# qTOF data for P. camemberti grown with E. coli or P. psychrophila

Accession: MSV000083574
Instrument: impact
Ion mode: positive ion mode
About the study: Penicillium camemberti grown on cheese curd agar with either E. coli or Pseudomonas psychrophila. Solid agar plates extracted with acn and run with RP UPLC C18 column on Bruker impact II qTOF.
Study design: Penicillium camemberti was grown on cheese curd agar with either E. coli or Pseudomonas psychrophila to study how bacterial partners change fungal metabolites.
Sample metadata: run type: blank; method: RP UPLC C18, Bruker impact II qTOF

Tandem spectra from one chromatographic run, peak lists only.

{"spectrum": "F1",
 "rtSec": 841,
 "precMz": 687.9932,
 "productMz": [58.0400, 59.0494, 71.0835, 73.0278, 80.0531, 81.0300, 87.0443, 89.0582, 95.0848, 97.0645, 97.1072, 99.0792, 102.0664, 109.0999, 111.1146, 114.0931, 115.0746, 117.0906, 124.0805, 132.1083, 133.0840, 144.0786, 146.0919, 146.9891, 155.8436, 157.1209, 166.0875, 167.0988, 215.1608, 353.2264, 405.2975, 429.2743, 549.4850, 622.4321, 669.4344, 685.0534],
 "i": [18, 11, 14, 12, 28, 55, 15, 52, 10, 13, 10, 100, 52, 12, 12, 11, 30, 18, 16, 10, 42, 11, 22, 11, 11, 74, 10, 12, 11, 10, 12, 10, 24, 13, 11, 14]}

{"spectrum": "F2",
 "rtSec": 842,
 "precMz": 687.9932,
 "productMz": [59.0491, 69.0689, 70.0652, 71.0486, 72.0884, 73.0280, 75.0435, 77.0364, 79.0537, 80.0537, 81.0292, 81.0694, 83.0845, 85.0997, 87.0431, 89.0597, 93.0673, 95.0849, 99.0791, 102.0677, 107.9704, 114.0892, 115.0726, 124.0800, 133.0862, 157.1216, 194.9993, 197.1129, 241.0831, 252.1458, 255.1547, 353.2401, 563.3653, 669.4459, 669.9441, 670.4542],
 "i": [46, 26, 31, 21, 22, 96, 20, 18, 20, 46, 45, 57, 20, 37, 45, 100, 22, 35, 52, 72, 25, 33, 46, 78, 37, 28, 26, 34, 19, 20, 20, 21, 23, 49, 27, 25]}

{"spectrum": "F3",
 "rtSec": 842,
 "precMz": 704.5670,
 "productMz": [67.0534, 69.0687, 71.0843, 81.0686, 82.0717, 83.0844, 85.0999, 89.0585, 93.0698, 95.0847, 96.0881, 97.1002, 99.1163, 109.1001, 111.0790, 111.1166, 121.1005, 123.1155, 133.0838, 135.1160, 137.1325, 149.1309, 151.1478, 163.1473, 221.2237, 233.2271, 239.2351, 240.2374, 251.2363, 282.2777, 294.2759, 313.2712, 325.2709, 563.4997, 564.5022, 565.5051],
 "i": [9, 16, 16, 24, 5, 25, 14, 5, 5, 30, 4, 13, 5, 18, 4, 6, 7, 13, 4, 14, 9, 8, 7, 4, 3, 4, 19, 3, 7, 4, 15, 12, 12, 100, 40, 8]}

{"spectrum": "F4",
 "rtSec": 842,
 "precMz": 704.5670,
 "productMz": [67.0534, 69.0689, 71.0847, 73.0273, 79.0540, 80.0540, 81.0691, 82.0724, 83.0845, 85.0638, 85.1008, 87.0422, 89.0587, 93.0691, 95.0843, 96.0880, 97.0636, 97.1001, 107.0847, 109.1005, 111.1153, 121.1002, 123.1156, 135.1156, 137.1302, 146.0909, 149.1326, 155.0105, 233.2228, 282.2795, 294.2786, 295.2806, 313.2733, 325.2720, 326.2767, 563.5025],
 "i": [34, 49, 46, 13, 18, 10, 64, 6, 55, 8, 54, 12, 13, 21, 100, 8, 6, 44, 21, 42, 9, 18, 10, 29, 11, 7, 8, 7, 6, 11, 34, 6, 16, 15, 7, 13]}

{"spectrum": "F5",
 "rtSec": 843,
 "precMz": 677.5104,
 "productMz": [99.0788, 101.0949, 115.0742, 117.0903, 157.1216, 158.1246, 175.1300, 215.1637, 233.1727, 235.1566, 264.1814, 273.2037, 291.2184, 293.1989, 293.7009, 319.7407, 320.7403, 322.2218, 322.7173, 331.2439, 348.7673, 349.2568, 351.2434, 377.7866, 378.2844, 380.2629, 380.7650, 389.2828, 467.3214, 496.3429, 525.3687, 668.4857, 668.9824, 669.4861, 669.9915, 677.5011],
 "i": [20, 11, 9, 13, 55, 7, 13, 50, 18, 10, 21, 25, 13, 34, 11, 13, 8, 25, 7, 17, 8, 11, 22, 7, 8, 11, 7, 9, 9, 8, 16, 21, 30, 13, 9, 100]}

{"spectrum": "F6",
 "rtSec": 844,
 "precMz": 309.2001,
 "productMz": [80.9461, 82.9426, 90.9748, 95.0837, 107.9655, 111.1147, 123.9398, 127.0756, 158.9597, 165.1277, 175.0842, 177.0672, 189.1119, 196.0594, 203.9067, 227.0798, 239.1573, 243.9464, 263.8829, 268.1361, 268.9449, 272.8918, 287.8701, 289.1715, 290.8839, 293.0850, 293.2105, 295.1905, 307.1116, 307.1517, 307.1799, 307.2180, 307.2549, 307.2734, 309.2011],
 "i": [1, 1, 3, 2, 2, 3, 2, 2, 1, 1, 1, 1, 1, 2, 1, 1, 1, 1, 1, 1, 1, 1, 1, 1, 2, 1, 2, 1, 2, 2, 3, 3, 2, 1, 100]}

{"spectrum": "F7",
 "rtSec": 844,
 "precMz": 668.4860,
 "productMz": [99.0795, 101.0957, 115.0742, 117.0894, 157.1212, 158.1246, 159.1348, 175.1317, 215.1632, 216.1684, 233.1749, 234.1750, 253.1886, 273.2040, 274.2091, 291.2140, 331.2478, 332.2471, 340.2507, 349.2508, 379.7879, 389.2888, 390.2914, 407.3008, 447.3289, 465.3404, 532.3841, 581.4209, 582.4248, 590.4237, 590.9376, 615.9264, 639.4595, 665.4552, 666.1288, 668.4837],
 "i": [25, 5, 9, 11, 100, 9, 3, 11, 49, 5, 16, 4, 4, 23, 7, 12, 13, 4, 3, 7, 3, 8, 3, 6, 4, 8, 6, 7, 4, 4, 3, 3, 4, 3, 3, 47]}

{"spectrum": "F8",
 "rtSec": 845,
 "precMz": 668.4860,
 "productMz": [57.0325, 58.0395, 59.0506, 73.0274, 80.0529, 81.0693, 82.9436, 87.0430, 89.0593, 99.0793, 102.0664, 114.0896, 115.0741, 117.0899, 118.0941, 120.9639, 124.0798, 133.0845, 144.0769, 146.0920, 157.1204, 166.0811, 175.1279, 176.1315, 177.1089, 178.1041, 181.1032, 222.7979, 308.2017, 309.1498, 322.2046, 380.2407, 381.2033, 417.3189, 495.4628, 526.3891],
 "i": [10, 13, 14, 18, 16, 24, 11, 29, 31, 81, 37, 14, 58, 100, 13, 8, 20, 24, 7, 29, 25, 7, 17, 8, 9, 7, 7, 12, 7, 7, 7, 9, 7, 9, 12, 8]}

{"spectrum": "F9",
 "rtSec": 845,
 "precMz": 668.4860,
 "productMz": [58.0399, 59.0488, 70.0646, 73.0286, 73.0641, 75.0428, 80.0525, 81.0699, 85.1012, 87.0437, 89.0591, 99.0817, 102.0662, 107.9664, 114.0922, 115.0740, 117.0890, 124.0814, 124.1134, 132.0999, 133.0883, 146.0914, 150.0779, 168.1101, 177.1098, 202.1435, 220.1517, 244.1257, 247.0853, 255.1538, 256.2240, 293.1727, 297.1810, 311.2972, 352.2327, 355.2332],
 "i": [31, 100, 15, 45, 47, 23, 39, 47, 27, 56, 80, 48, 54, 17, 46, 65, 48, 31, 18, 31, 41, 16, 15, 15, 29, 18, 15, 15, 15, 15, 15, 21, 15, 16, 18, 17]}

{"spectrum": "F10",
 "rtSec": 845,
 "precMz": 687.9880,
 "productMz": [59.0602, 129.0920, 175.1328, 233.1758, 247.8332, 335.9058, 347.7211, 349.2610, 368.3778, 412.7760, 447.3435, 455.2866, 474.3553, 479.3043, 506.6873, 535.5328, 547.4603, 605.0432, 653.8450, 655.8157, 679.4784, 684.5319, 685.4702, 685.5232, 686.0109, 686.4324, 686.4708, 687.9881],
 "i": [2, 2, 3, 2, 2, 2, 2, 2, 3, 2, 2, 2, 2, 2, 2, 2, 2, 2, 2, 2, 3, 3, 4, 11, 11, 3, 3, 100]}

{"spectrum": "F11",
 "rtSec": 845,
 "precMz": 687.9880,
 "productMz": [58.0396, 59.0498, 73.0262, 73.0630, 80.0528, 80.9459, 81.0294, 81.0687, 89.0579, 99.0792, 101.0937, 102.0657, 114.0903, 115.0743, 117.0887, 121.0987, 124.0788, 133.0849, 146.0930, 157.1201, 166.0899, 168.1106, 177.1092, 188.1038, 195.0002, 198.7852, 290.1956, 438.7568, 503.2899, 562.5851, 603.3998, 617.1221, 669.4396, 669.9397, 677.4005, 679.4595],
 "i": [18, 15, 31, 12, 17, 24, 28, 19, 41, 100, 11, 60, 16, 36, 35, 14, 23, 37, 31, 86, 19, 11, 12, 12, 12, 14, 13, 12, 13, 15, 16, 13, 18, 20, 11, 16]}

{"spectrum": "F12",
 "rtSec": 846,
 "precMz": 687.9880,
 "productMz": [59.0480, 70.0644, 71.0842, 73.0265, 80.0530, 80.9472, 81.0295, 81.0693, 87.0428, 88.0458, 89.0592, 95.0835, 99.0815, 102.0673, 107.9642, 114.0898, 115.0735, 117.0918, 124.0799, 157.1215, 166.1021, 166.8494, 176.1285, 305.1468, 313.1970, 331.2127, 396.2581, 437.2672, 467.8066, 563.3754, 621.4146, 669.4358, 669.9499, 670.4431, 670.4925, 679.4661],
 "i": [30, 32, 31, 93, 42, 40, 37, 22, 39, 22, 100, 17, 54, 30, 31, 15, 66, 29, 77, 23, 15, 19, 18, 16, 16, 24, 21, 17, 15, 18, 26, 41, 49, 20, 21, 16]}

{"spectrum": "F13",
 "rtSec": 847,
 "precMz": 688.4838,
 "productMz": [157.1209, 326.7114, 353.2251, 386.4533, 413.2650, 428.2401, 465.3429, 502.5241, 511.9646, 549.4858, 556.2017, 571.1216, 585.7590, 590.3115, 616.3746, 643.4045, 675.1416, 684.6260, 685.1538, 685.5187, 686.0143, 686.4590, 686.5165, 688.4899],
 "i": [2, 2, 2, 2, 2, 2, 2, 2, 2, 1, 2, 2, 2, 2, 1, 2, 2, 2, 2, 13, 8, 3, 6, 100]}

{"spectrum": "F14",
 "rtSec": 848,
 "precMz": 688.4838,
 "productMz": [58.0404, 59.0477, 71.0472, 73.0268, 80.9473, 81.0299, 81.0692, 82.9421, 85.1005, 87.0432, 89.0587, 97.0667, 99.0795, 102.0650, 115.0733, 117.0905, 124.0795, 131.0650, 133.0841, 144.0759, 149.0806, 157.1212, 158.1236, 177.1110, 190.1150, 195.0015, 309.2052, 429.2791, 440.2838, 484.3115, 543.4723, 549.4774, 602.7055, 669.4388, 669.9490, 670.4628],
 "i": [32, 13, 15, 24, 20, 35, 19, 13, 15, 38, 51, 13, 100, 27, 49, 54, 30, 14, 14, 18, 13, 65, 11, 25, 12, 17, 17, 13, 11, 13, 11, 15, 12, 12, 18, 14]}

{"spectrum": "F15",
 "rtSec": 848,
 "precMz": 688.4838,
 "productMz": [58.0402, 69.0686, 73.0277, 80.0531, 80.9468, 81.0289, 81.0683, 85.0982, 89.0586, 95.0844, 97.0637, 99.0792, 102.0667, 107.0840, 107.9659, 113.0599, 114.0916, 115.0741, 117.0910, 121.1015, 124.0793, 130.0867, 133.0841, 184.0710, 195.0035, 250.1747, 308.2112, 371.2362, 390.2431, 487.3192, 612.9042, 661.4462, 669.4442, 669.9512, 670.4418, 670.9514],
 "i": [57, 33, 91, 42, 57, 29, 28, 25, 82, 60, 30, 96, 100, 24, 36, 28, 27, 56, 32, 24, 59, 35, 46, 24, 32, 24, 24, 61, 23, 27, 24, 27, 56, 31, 42, 25]}

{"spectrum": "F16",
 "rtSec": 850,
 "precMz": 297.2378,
 "productMz": [85.0613, 95.0842, 107.9644, 111.0807, 111.1149, 113.1341, 123.1117, 124.0890, 129.9890, 165.0886, 166.9851, 195.0962, 211.1505, 226.9537, 230.1438, 233.0817, 235.2413, 237.9229, 238.9335, 239.1274, 245.2256, 249.1770, 255.0863, 255.2661, 257.2449, 258.8706, 263.2339, 275.1580, 275.8384, 277.1778, 283.1661, 285.0093, 295.1473, 295.1881, 297.2382],
 "i": [7, 4, 6, 5, 10, 4, 7, 4, 5, 5, 4, 5, 4, 5, 5, 5, 6, 4, 4, 5, 5, 4, 6, 4, 6, 4, 10, 4, 5, 4, 5, 4, 14, 25, 100]}

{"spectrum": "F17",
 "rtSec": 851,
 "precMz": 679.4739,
 "productMz": [99.0795, 101.0946, 117.0882, 157.1215, 159.1348, 175.1311, 206.1363, 215.1625, 233.1757, 235.1574, 264.1793, 273.2041, 290.7236, 291.2160, 293.1995, 322.2202, 322.7246, 331.2442, 332.2498, 349.2595, 351.2422, 351.7391, 378.2870, 380.2637, 380.7636, 389.2860, 409.7847, 438.3015, 503.3709, 668.4846, 668.9871, 669.4907, 669.9870, 676.9998, 677.5024, 679.4759],
 "i": [6, 2, 2, 20, 2, 4, 4, 11, 4, 1, 9, 6, 2, 3, 5, 9, 5, 4, 1, 2, 7, 2, 2, 2, 2, 2, 2, 2, 1, 5, 4, 2, 2, 19, 18, 100]}

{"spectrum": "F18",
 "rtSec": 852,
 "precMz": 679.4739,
 "productMz": [59.0484, 80.0535, 81.0303, 81.0696, 82.0337, 83.0837, 87.0427, 89.0590, 97.0645, 99.0795, 100.0828, 101.0950, 102.0649, 115.0744, 117.0899, 118.0930, 124.0796, 133.0849, 146.0917, 157.1208, 158.1256, 177.1138, 221.1180, 255.1517, 295.1876, 313.1956, 352.2250, 353.2306, 371.2372, 372.2393, 411.2679, 429.2822, 467.2998, 469.3091, 487.3239, 527.3616],
 "i": [5, 14, 44, 4, 7, 5, 16, 13, 8, 100, 7, 13, 11, 18, 32, 7, 14, 6, 4, 96, 4, 7, 4, 4, 7, 5, 5, 8, 14, 5, 9, 15, 5, 7, 6, 8]}

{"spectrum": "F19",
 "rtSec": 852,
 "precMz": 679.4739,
 "productMz": [57.0322, 58.0398, 59.0483, 69.0684, 70.0640, 73.0273, 80.0523, 81.0301, 81.0679, 87.0426, 89.0584, 95.0861, 97.0991, 99.0800, 100.0829, 101.0962, 102.0660, 114.0908, 115.0734, 117.0899, 124.0789, 133.0858, 157.1223, 168.0989, 180.1126, 295.1824, 353.2290, 371.2390, 411.2687, 429.2789, 430.2844, 440.2827, 487.3179, 488.3244, 527.3465, 545.3643],
 "i": [24, 31, 57, 15, 15, 35, 30, 95, 30, 18, 51, 14, 21, 100, 11, 16, 21, 21, 96, 52, 21, 13, 51, 13, 14, 22, 43, 29, 38, 22, 15, 13, 15, 14, 16, 15]}

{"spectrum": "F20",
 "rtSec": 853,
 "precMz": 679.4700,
 "productMz": [99.0794, 101.0948, 117.0903, 157.1211, 175.1300, 206.1376, 215.1636, 216.1658, 233.1738, 235.1575, 264.1791, 273.2047, 274.2036, 290.7223, 291.2199, 293.2000, 293.7047, 322.2209, 322.7246, 331.2467, 349.2585, 351.2437, 351.7437, 380.2614, 380.7621, 389.2875, 407.3008, 409.2887, 409.7878, 438.8127, 668.4833, 668.9877, 669.4822, 676.9990, 677.5002, 679.4765],
 "i": [5, 2, 2, 21, 2, 4, 16, 3, 5, 4, 6, 6, 2, 2, 2, 8, 3, 7, 2, 2, 2, 4, 3, 2, 2, 5, 2, 3, 2, 2, 8, 3, 2, 25, 17, 100]}

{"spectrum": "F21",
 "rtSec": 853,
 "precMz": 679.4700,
 "productMz": [57.0339, 59.0484, 69.0698, 71.0838, 73.0269, 80.0530, 81.0302, 81.0678, 87.0427, 89.0586, 99.0791, 100.0827, 101.0959, 102.0657, 107.9662, 114.0916, 115.0749, 117.0902, 124.0802, 133.0862, 144.0755, 146.0916, 157.1217, 158.1230, 168.1047, 177.1098, 295.1877, 313.1971, 353.2254, 371.2384, 411.2635, 429.2794, 469.3082, 487.3249, 527.3533, 585.4001],
 "i": [5, 12, 6, 8, 13, 11, 71, 6, 9, 17, 100, 15, 12, 12, 6, 9, 27, 40, 11, 11, 7, 15, 78, 10, 6, 6, 14, 8, 9, 12, 8, 17, 6, 7, 7, 8]}

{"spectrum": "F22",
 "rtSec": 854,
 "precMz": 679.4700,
 "productMz": [58.0397, 59.0485, 71.0843, 73.0270, 80.0530, 81.0298, 81.0689, 83.0832, 85.1003, 87.0428, 89.0590, 93.0674, 95.0842, 97.0640, 99.0798, 100.0826, 101.0958, 102.0673, 107.9659, 114.0926, 115.0745, 117.0929, 135.0746, 138.0645, 157.1205, 174.1241, 295.1860, 313.1974, 353.2266, 371.2379, 411.2692, 429.2791, 430.2830, 469.3097, 487.3205, 585.3939],
 "i": [14, 12, 11, 18, 8, 70, 21, 9, 10, 37, 19, 8, 12, 10, 100, 10, 13, 15, 14, 20, 46, 11, 8, 8, 25, 7, 20, 9, 16, 27, 10, 16, 9, 14, 17, 8]}

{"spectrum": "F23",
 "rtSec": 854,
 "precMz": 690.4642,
 "productMz": [206.1378, 235.1567, 264.1794, 293.1982, 507.3274, 549.4869, 687.4271, 687.4633, 687.5491, 687.9894, 688.4911, 690.4662],
 "i": [1, 1, 1, 1, 1, 1, 1, 1, 1, 36, 29, 100]}

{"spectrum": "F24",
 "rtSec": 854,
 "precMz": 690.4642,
 "productMz": [73.0276, 80.0537, 80.9459, 81.0293, 81.0692, 86.0580, 87.0419, 89.0593, 93.0687, 99.0799, 101.0953, 102.0654, 107.9670, 109.1008, 112.0783, 115.0736, 117.0901, 123.1173, 124.0773, 133.0864, 135.1161, 157.1212, 168.1044, 177.1118, 190.1176, 195.0013, 295.1850, 371.2325, 389.2517, 525.3430, 549.4800, 551.4991, 605.4698, 669.4458, 669.9501, 690.4662],
 "i": [2, 3, 1, 2, 1, 1, 1, 2, 1, 5, 1, 3, 1, 1, 1, 1, 3, 1, 1, 2, 1, 3, 1, 1, 1, 1, 1, 1, 1, 1, 1, 1, 1, 2, 1, 100]}

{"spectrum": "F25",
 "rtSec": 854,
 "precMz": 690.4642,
 "productMz": [59.0475, 70.0637, 71.0871, 73.0265, 80.0552, 80.9458, 81.0299, 81.0691, 87.0435, 89.0582, 99.0799, 102.0669, 109.1009, 114.0894, 115.0734, 117.0918, 121.1004, 122.0630, 124.0810, 128.9529, 133.0853, 158.1207, 170.0890, 177.1105, 220.1537, 308.2055, 396.2549, 411.2637, 429.2780, 447.2942, 505.3169, 669.4448, 669.9445, 670.4451, 670.9492, 690.4659],
 "i": [5, 5, 3, 10, 5, 4, 4, 6, 5, 11, 4, 8, 3, 4, 6, 5, 3, 2, 4, 3, 4, 2, 3, 4, 2, 2, 3, 3, 4, 3, 2, 8, 14, 6, 3, 100]}

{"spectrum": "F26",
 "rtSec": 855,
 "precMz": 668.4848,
 "productMz": [99.0794, 100.0828, 101.0962, 117.0894, 157.1212, 158.1249, 175.1316, 176.1348, 215.1620, 216.1671, 217.1765, 224.1722, 231.1587, 233.1730, 234.1764, 253.1876, 273.2034, 282.2110, 291.2153, 320.2397, 331.2452, 349.2578, 367.2638, 389.2838, 407.2966, 407.8042, 447.3311, 453.2872, 465.3401, 523.3782, 532.3828, 581.4230, 582.4255, 599.4368, 666.1935, 668.4848],
 "i": [34, 3, 5, 13, 100, 7, 17, 6, 65, 11, 3, 3, 3, 18, 4, 3, 26, 3, 13, 3, 12, 5, 3, 5, 9, 4, 4, 3, 4, 4, 3, 7, 3, 4, 3, 30]}

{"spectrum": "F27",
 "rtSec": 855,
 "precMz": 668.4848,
 "productMz": [57.0331, 58.0421, 59.0488, 69.0684, 80.0541, 81.0303, 81.0688, 83.0847, 87.0433, 89.0589, 97.0624, 99.0796, 100.0804, 102.0681, 115.0744, 115.0903, 117.0903, 124.0780, 125.0807, 133.0841, 133.8332, 146.0996, 155.0926, 157.1221, 175.1372, 177.1124, 190.1180, 257.1188, 271.2472, 370.8588, 438.7522, 480.7934, 484.3109, 494.4518, 575.5040, 622.3719],
 "i": [10, 8, 44, 18, 14, 8, 17, 16, 22, 33, 9, 65, 8, 19, 45, 8, 100, 41, 8, 25, 8, 14, 8, 29, 22, 8, 12, 8, 8, 8, 9, 8, 11, 11, 10, 8]}

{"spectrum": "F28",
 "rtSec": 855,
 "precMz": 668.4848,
 "productMz": [58.0414, 59.0482, 60.0512, 69.0697, 70.0635, 73.0272, 73.0638, 80.0541, 81.0699, 87.0430, 89.0586, 99.0798, 102.0660, 107.9657, 112.0765, 114.0896, 115.0751, 117.0901, 121.0655, 124.0794, 146.0911, 163.1434, 168.1187, 174.0899, 184.8902, 259.9508, 270.2438, 297.2726, 308.1907, 311.2950, 311.3522, 349.1861, 352.2321, 373.1989, 438.2856, 597.3109],
 "i": [25, 87, 15, 13, 34, 48, 14, 62, 35, 40, 75, 39, 59, 23, 22, 25, 34, 100, 18, 41, 39, 12, 14, 24, 19, 14, 15, 12, 12, 17, 12, 12, 26, 13, 12, 14]}

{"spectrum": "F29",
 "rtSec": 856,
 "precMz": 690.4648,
 "productMz": [175.1320, 233.1728, 293.2006, 679.4715, 687.4603, 687.5438, 687.9877, 688.4918, 688.7792, 690.4672],
 "i": [1, 2, 1, 1, 1, 1, 36, 31, 1, 100]}

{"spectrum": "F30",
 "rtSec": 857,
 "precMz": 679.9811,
 "productMz": [57.0324, 59.0479, 69.0687, 73.0271, 81.0305, 81.0689, 87.0441, 89.0585, 95.0854, 97.0648, 99.0797, 107.0851, 114.0903, 115.0747, 117.0918, 124.0794, 132.0995, 156.1064, 157.1226, 255.1548, 264.1748, 295.1899, 308.2052, 313.1987, 314.1799, 353.2289, 371.2393, 372.2419, 396.2534, 411.2748, 429.2795, 469.3072, 487.3219, 527.3569, 545.3657, 603.4032],
 "i": [9, 20, 12, 35, 71, 35, 25, 30, 9, 11, 100, 14, 24, 63, 40, 27, 13, 9, 52, 9, 12, 20, 19, 9, 12, 22, 48, 15, 12, 11, 18, 21, 20, 16, 12, 9]}

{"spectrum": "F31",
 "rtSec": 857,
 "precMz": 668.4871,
 "productMz": [87.0422, 99.0792, 101.0949, 115.0733, 117.0895, 133.0817, 157.1210, 158.1233, 159.1364, 166.1263, 173.1217, 175.1303, 199.1218, 215.1619, 216.1674, 224.1660, 233.1723, 253.1884, 273.2024, 274.2079, 282.7110, 291.2142, 331.2452, 332.2451, 349.2561, 350.2600, 389.2854, 407.2973, 408.3069, 465.3406, 466.3441, 523.3804, 581.4202, 639.4749, 666.4659, 668.4853],
 "i": [2, 26, 8, 3, 6, 3, 100, 11, 6, 3, 2, 15, 2, 56, 8, 3, 10, 4, 18, 4, 3, 12, 9, 3, 9, 3, 5, 6, 4, 6, 3, 3, 3, 3, 4, 28]}

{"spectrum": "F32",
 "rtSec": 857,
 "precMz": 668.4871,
 "productMz": [58.0405, 59.0477, 73.0276, 80.0529, 83.0828, 85.0991, 87.0426, 89.0593, 98.0645, 99.0796, 102.0654, 107.9648, 111.1169, 114.0893, 115.0760, 116.0777, 117.0903, 118.0939, 124.0796, 133.0835, 143.1036, 144.0739, 146.0951, 149.0835, 157.1221, 168.1056, 175.1322, 177.1232, 177.8575, 188.1439, 200.1298, 264.1933, 270.2415, 380.2419, 496.3765, 616.3885],
 "i": [18, 34, 25, 17, 8, 17, 23, 41, 13, 87, 32, 20, 15, 17, 43, 16, 100, 10, 32, 25, 8, 19, 11, 8, 25, 11, 13, 11, 8, 8, 8, 9, 10, 8, 8, 9]}

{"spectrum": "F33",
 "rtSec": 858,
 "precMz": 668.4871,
 "productMz": [57.0312, 58.0403, 59.0499, 69.0709, 70.0646, 71.0484, 71.0850, 73.0279, 80.9466, 81.0693, 82.0734, 85.0645, 87.0435, 89.0591, 99.0792, 102.0659, 103.0340, 112.0781, 114.0904, 115.0753, 117.0908, 124.0797, 129.9849, 133.0864, 142.0392, 144.0751, 146.0927, 146.1019, 157.1193, 158.1170, 270.2425, 311.2898, 371.2335, 435.2164, 529.2867, 661.4393],
 "i": [24, 29, 69, 27, 43, 28, 23, 75, 35, 44, 16, 16, 44, 81, 86, 58, 20, 27, 63, 61, 100, 42, 20, 47, 19, 19, 15, 15, 35, 19, 23, 16, 19, 16, 22, 21]}

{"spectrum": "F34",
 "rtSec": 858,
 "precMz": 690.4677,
 "productMz": [175.1334, 349.2534, 679.4767, 686.9506, 687.4535, 687.4989, 687.5516, 687.9883, 688.1255, 688.4908, 690.4665],
 "i": [1, 1, 1, 1, 1, 1, 1, 39, 1, 31, 100]}

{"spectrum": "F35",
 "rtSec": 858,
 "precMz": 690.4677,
 "productMz": [58.0396, 59.0476, 70.0640, 71.0847, 73.0273, 80.0536, 80.9466, 81.0308, 81.0694, 83.0846, 87.0416, 87.0606, 89.0590, 95.0856, 97.0636, 99.0791, 102.0658, 107.9647, 114.0895, 115.0745, 117.0900, 124.0791, 132.1000, 135.1166, 146.0915, 193.1007, 195.0014, 313.1930, 352.2297, 420.7665, 661.4483, 669.4464, 669.9426, 670.4449, 670.9476, 690.4662],
 "i": [3, 2, 3, 2, 5, 3, 3, 3, 5, 2, 5, 3, 10, 4, 3, 8, 3, 2, 2, 4, 3, 7, 2, 2, 4, 2, 3, 3, 2, 2, 3, 6, 6, 4, 2, 100]}

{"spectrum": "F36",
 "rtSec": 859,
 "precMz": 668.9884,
 "productMz": [57.0336, 59.0483, 69.0684, 73.0274, 80.0529, 81.0309, 81.0689, 87.0442, 89.0598, 95.0839, 97.0633, 99.0798, 102.0664, 107.9671, 108.0859, 114.0905, 115.0742, 117.0904, 118.0915, 119.0961, 124.0809, 144.0745, 146.0899, 149.0826, 157.1206, 168.1064, 175.1280, 177.1110, 199.1270, 220.1558, 265.1624, 272.9236, 377.0210, 380.2440, 667.3964, 667.4343],
 "i": [11, 33, 8, 22, 13, 13, 16, 19, 43, 10, 21, 54, 10, 13, 8, 8, 62, 100, 12, 10, 30, 14, 13, 11, 30, 13, 13, 12, 9, 10, 10, 9, 8, 9, 9, 9]}

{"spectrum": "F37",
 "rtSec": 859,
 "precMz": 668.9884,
 "productMz": [58.0404, 59.0487, 70.0659, 71.0488, 73.0276, 79.0544, 80.0523, 81.0698, 83.0836, 87.0443, 89.0587, 99.0790, 102.0656, 107.9663, 114.0900, 115.0755, 117.0901, 124.0800, 129.9836, 132.1007, 146.0932, 155.8455, 157.1229, 164.9192, 168.1049, 175.1339, 177.1090, 190.1172, 192.1208, 252.1584, 270.2397, 271.2313, 389.2487, 408.7192, 429.2751, 667.3953],
 "i": [25, 53, 20, 38, 64, 19, 58, 31, 18, 100, 81, 61, 68, 16, 32, 53, 76, 47, 17, 16, 17, 17, 16, 20, 32, 15, 22, 28, 14, 16, 61, 15, 27, 15, 14, 23]}

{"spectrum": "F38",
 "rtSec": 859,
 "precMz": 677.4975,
 "productMz": [99.0788, 101.0948, 117.0872, 157.1213, 158.1248, 175.1300, 206.1371, 215.1625, 216.1655, 233.1737, 235.1586, 264.1796, 273.2047, 290.7218, 291.2132, 293.1997, 322.2209, 322.7257, 323.2239, 331.2412, 349.2509, 351.2402, 380.2610, 380.7635, 389.2943, 406.7971, 407.3079, 409.2791, 438.3067, 467.3231, 592.4119, 668.4847, 668.9847, 669.4832, 669.9891, 677.4979],
 "i": [27, 19, 9, 94, 14, 9, 9, 62, 11, 15, 17, 40, 41, 15, 13, 29, 31, 8, 11, 17, 11, 24, 11, 13, 9, 8, 8, 13, 11, 8, 8, 35, 31, 14, 9, 100]}

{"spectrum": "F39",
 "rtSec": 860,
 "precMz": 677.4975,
 "productMz": [57.0328, 58.0396, 59.0482, 69.0693, 71.0845, 73.0287, 80.0533, 80.9456, 81.0301, 81.0689, 87.0432, 89.0580, 95.0862, 97.0647, 99.0796, 100.0816, 101.0949, 102.0660, 115.0748, 117.0906, 118.0955, 124.0779, 133.0842, 146.0925, 157.1209, 158.1257, 175.1323, 233.1732, 295.1846, 313.1952, 353.2272, 371.2394, 411.2646, 429.2773, 487.3234, 545.3682],
 "i": [11, 6, 19, 7, 8, 8, 10, 5, 55, 7, 17, 19, 5, 6, 99, 15, 12, 10, 38, 44, 6, 10, 10, 13, 100, 6, 12, 5, 15, 5, 11, 25, 12, 17, 9, 5]}

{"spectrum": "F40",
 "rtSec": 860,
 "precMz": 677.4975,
 "productMz": [57.0328, 59.0489, 69.0692, 71.0859, 73.0269, 81.0298, 81.0681, 87.0429, 89.0589, 90.9742, 97.0631, 99.0800, 101.0954, 102.0665, 114.0896, 115.0751, 117.0904, 124.0788, 133.0842, 157.1198, 168.1061, 255.1558, 295.1833, 313.1972, 353.2283, 371.2400, 372.2403, 411.2703, 429.2799, 447.2879, 469.3103, 487.3245, 527.3528, 543.3521, 545.3665, 621.4097],
 "i": [10, 23, 17, 12, 35, 73, 23, 12, 43, 10, 17, 100, 17, 29, 26, 30, 18, 11, 13, 31, 11, 10, 12, 14, 15, 25, 9, 11, 21, 10, 10, 15, 9, 9, 13, 11]}
